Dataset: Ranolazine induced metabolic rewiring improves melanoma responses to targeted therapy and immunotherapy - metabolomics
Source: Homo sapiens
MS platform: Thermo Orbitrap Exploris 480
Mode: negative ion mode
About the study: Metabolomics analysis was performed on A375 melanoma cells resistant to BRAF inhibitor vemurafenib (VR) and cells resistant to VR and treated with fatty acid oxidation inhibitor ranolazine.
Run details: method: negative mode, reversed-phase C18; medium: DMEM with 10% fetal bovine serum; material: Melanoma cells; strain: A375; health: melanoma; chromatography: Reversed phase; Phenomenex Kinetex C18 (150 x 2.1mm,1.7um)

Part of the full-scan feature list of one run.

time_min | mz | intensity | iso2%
1.90 | 343.158 | 5.9e4 | -
1.90 | 278.051 | 5.9e4 | -
1.90 | 143.991 | 5.7e4 | -
1.90 | 142.975 | 5.2e4 | -
1.90 | 253.108 | 3.0e5 | -
1.90 | 194.906 | 1.9e5 | -
1.90 | 135.045 | 1.5e5 | -
1.90 | 290.197 | 9.6e4 | -
1.90 | 307.140 | 9.2e4 | -
1.90 | 341.124 | 6.3e4 | -
1.90 | 97.030 | 5.4e4 | -
1.91 | 313.129 | 5.7e5 | -
1.91 | 299.113 | 3.4e5 | -
1.91 | 345.050 | 3.2e5 | -
1.91 | 357.156 | 2.1e5 | -
1.91 | 304.213 | 1.8e5 | -
1.91 | 339.145 | 1.2e5 | -
1.91 | 369.155 | 9.7e4 | -
1.91 | 462.963 | 9.1e4 | -
1.91 | 155.108 | 5.6e4 | -
1.91 | 283.104 | 5.9e5 | -
1.91 | 327.145 | 2.6e5 | -
1.91 | 165.041 | 2.5e5 | -
1.91 | 387.166 | 2.4e5 | -
1.91 | 171.139 | 2.3e5 | -
1.91 | 431.192 | 2.0e5 | -
1.91 | 321.156 | 1.9e5 | -
1.91 | 99.045 | 1.9e5 | -
1.91 | 283.137 | 1.7e5 | -
1.91 | 445.208 | 1.6e5 | -
1.91 | 197.118 | 1.4e5 | -
1.91 | 341.179 | 1.3e5 | -
1.91 | 403.234 | 1.3e5 | -
1.91 | 641.091 | 1.3e5 | -
1.91 | 238.098 | 1.1e5 | -
1.91 | 355.140 | 9.5e4 | -
1.91 | 295.137 | 9.3e4 | -
1.91 | 461.203 | 8.9e4 | -
1.91 | 235.098 | 8.6e4 | -
1.91 | 379.197 | 7.9e4 | -
1.91 | 193.087 | 7.9e4 | -
1.91 | 353.161 | 7.3e4 | -
1.91 | 376.161 | 7.3e4 | -
1.91 | 180.973 | 7.3e4 | -
1.91 | 375.239 | 7.2e4 | -
1.91 | 489.234 | 6.9e4 | -
1.91 | 269.249 | 6.9e4 | -
1.91 | 434.167 | 6.4e4 | -
1.91 | 281.249 | 5.6e4 | -
1.91 | 223.098 | 5.5e4 | -
1.91 | 421.208 | 5.3e4 | -
1.92 | 301.129 | 6.7e5 | -
1.92 | 534.984 | 3.0e5 | -
1.92 | 361.150 | 2.3e5 | -
1.92 | 253.093 | 1.5e5 | -
1.92 | 225.077 | 1.4e5 | -
1.92 | 506.990 | 1.2e5 | -
1.92 | 311.150 | 1.1e5 | -
1.92 | 329.233 | 1.1e5 | -
1.92 | 442.994 | 8.1e4 | -
1.92 | 225.062 | 7.9e4 | -
1.92 | 391.161 | 7.6e4 | -
1.92 | 385.150 | 7.3e4 | -
1.92 | 267.160 | 6.7e4 | -
1.92 | 168.003 | 6.7e4 | -
1.92 | 359.066 | 5.3e5 | -
1.92 | 373.187 | 3.9e5 | -
1.92 | 371.208 | 2.0e5 | -
1.92 | 310.164 | 1.6e5 | -
1.92 | 429.213 | 1.6e5 | -
1.92 | 111.045 | 1.1e5 | -
1.92 | 225.150 | 9.8e4 | -
1.92 | 213.056 | 9.3e4 | -
1.92 | 357.174 | 8.0e4 | -
1.92 | 433.244 | 7.5e4 | -
1.92 | 209.118 | 6.8e4 | -
1.93 | 161.100 | 5.1e5 | -
1.93 | 277.184 | 2.6e5 | -
1.93 | 503.250 | 7.2e4 | -
1.93 | 595.289 | 6.8e4 | -
1.93 | 349.142 | 6.5e4 | -
1.93 | 337.165 | 6.5e4 | -
1.93 | 224.122 | 6.0e4 | -
1.93 | 307.159 | 1.5e5 | -
1.93 | 392.977 | 6.6e4 | -
1.93 | 361.063 | 6.1e4 | -
1.93 | 223.028 | 5.8e4 | -
1.93 | 373.150 | 2.6e5 | -
1.93 | 365.141 | 2.1e5 | -
1.93 | 309.153 | 2.0e5 | -
1.93 | 347.151 | 1.3e5 | -
1.93 | 266.148 | 1.2e5 | -
1.93 | 177.092 | 8.2e4 | -
1.93 | 241.181 | 7.0e4 | -
1.93 | 429.250 | 6.2e4 | -
1.94 | 222.121 | 6.1e5 | -
1.94 | 146.966 | 4.8e5 | -
1.94 | 333.136 | 3.5e5 | -
1.94 | 144.045 | 2.7e5 | -
1.94 | 182.989 | 2.1e5 | -
